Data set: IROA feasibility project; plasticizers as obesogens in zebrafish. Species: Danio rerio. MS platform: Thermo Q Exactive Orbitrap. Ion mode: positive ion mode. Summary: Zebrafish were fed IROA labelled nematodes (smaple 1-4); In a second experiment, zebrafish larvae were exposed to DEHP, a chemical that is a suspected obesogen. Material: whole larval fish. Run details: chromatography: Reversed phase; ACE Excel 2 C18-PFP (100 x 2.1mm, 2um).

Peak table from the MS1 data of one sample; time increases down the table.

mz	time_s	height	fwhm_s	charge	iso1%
161.526	44	1.0e5	2	-	-
213.033	44	5.5e4	2	-	-
117.029	44	5.3e4	2	-	-
119.045	44	4.9e4	2	-	-
138.581	45	1.6e5	2	-	-
134.081	45	1.4e5	2	-	-
326.108	45	1.3e5	2	-	-
164.028	45	8.7e4	2	-	-
121.520	45	7.4e4	2	-	-
186.007	45	6.2e4	2	-	-
81.014	45	5.9e4	1	-	-
183.539	45	5.6e4	1	-	-
83.536	45	5.0e4	1	-	-
123.026	45	4.8e4	2	-	-
157.537	45	4.8e4	2	-	-
149.057	45	3.5e5	2	-	-
98.512	45	2.3e5	3	-	-
131.034	45	1.9e5	2	-	-
229.031	45	1.3e5	2	-	-
224.076	45	1.2e5	2	-	-
152.520	45	8.9e4	3	-	-
204.017	45	8.9e4	2	-	-
234.108	45	7.9e4	4	-	-
333.060	45	7.3e4	1	-	-
366.070	45	7.3e4	1	-	-
155.010	45	5.9e4	2	-	-
99.512	45	4.7e4	4	-	-
160.987	45	4.7e4	2	-	-
189.039	45	1.9e5	3	-	-
83.022	45	1.4e5	3	-	-
173.034	45	1.0e5	3	-	-
284.105	45	8.7e4	2	-	-
216.072	45	8.6e4	2	-	-
227.034	45	5.7e4	2	-	-
147.529	45	5.2e4	2	-	-
121.072	45	1.5e5	2	-	-
108.536	45	8.1e4	3	-	-
142.976	45	7.5e4	2	-	-
166.543	45	4.8e4	2	-	-
177.062	45	3.7e5	2	-	-
204.097	45	1.9e5	3	-	-
164.109	45	1.2e5	2	-	-
199.044	45	6.6e4	2	-	-
307.124	45	5.8e4	1	-	-
259.114	46	9.0e4	2	-	-
134.056	46	7.8e4	2	-	-
88.521	46	5.6e4	2	-	-
261.119	46	4.6e4	2	-	-
150.112	46	2.5e5	2	1	5
191.066	46	2.3e5	2	-	-
204.009	46	1.9e5	1	-	-
75.026	46	1.1e5	3	-	-
331.099	46	1.0e5	1	-	-
132.022	46	9.2e4	2	-	-
353.080	46	8.6e4	1	-	-
490.176	46	8.5e4	2	-	-
124.526	46	8.4e4	3	-	-
221.076	46	8.4e4	3	-	-
126.523	46	6.5e4	2	-	-
161.092	46	6.5e4	2	-	-
173.041	46	6.0e4	3	-	-
133.531	46	5.5e4	2	-	-
190.030	46	5.5e4	1	-	-
120.514	46	7.5e4	2	-	-
248.087	46	7.2e4	2	-	-
113.071	46	6.9e4	3	-	-
214.058	46	6.5e4	1	-	-
280.092	46	6.4e4	2	-	-
530.151	46	5.7e4	1	-	-
266.160	46	5.3e4	2	-	-
177.007	46	3.9e5	2	-	-
192.979	46	1.7e5	2	-	-
119.034	46	1.4e5	2	-	-
76.076	46	1.3e5	2	-	-
136.097	46	6.9e4	2	-	-
365.105	47	3.4e5	2	1	15
112.028	47	2.6e5	2	-	-
207.097	47	1.7e5	2	-	-
146.081	47	1.1e5	2	-	-
75.044	47	1.1e5	2	-	-
191.038	47	7.4e4	3	-	-
116.037	47	6.4e4	2	-	-
117.518	47	6.1e4	3	-	-
150.979	47	5.7e4	2	-	-
305.113	47	5.5e4	1	-	-
205.070	47	5.5e4	2	-	-
191.972	47	5.1e4	2	-	-
200.545	47	5.1e4	2	-	-
134.023	47	4.8e4	1	-	-
93.055	47	2.6e5	2	-	-
177.135	47	2.1e5	1	-	-
237.062	47	2.0e5	2	2	16
164.128	47	1.6e5	2	-	-
220.557	47	1.3e5	2	-	-
306.213	47	8.6e4	1	-	-
93.020	47	5.7e4	2	-	-
289.161	47	5.7e4	1	-	-
427.076	47	5.5e4	2	-	-
131.001	47	5.0e4	2	-	-
237.180	47	3.3e5	1	1	15
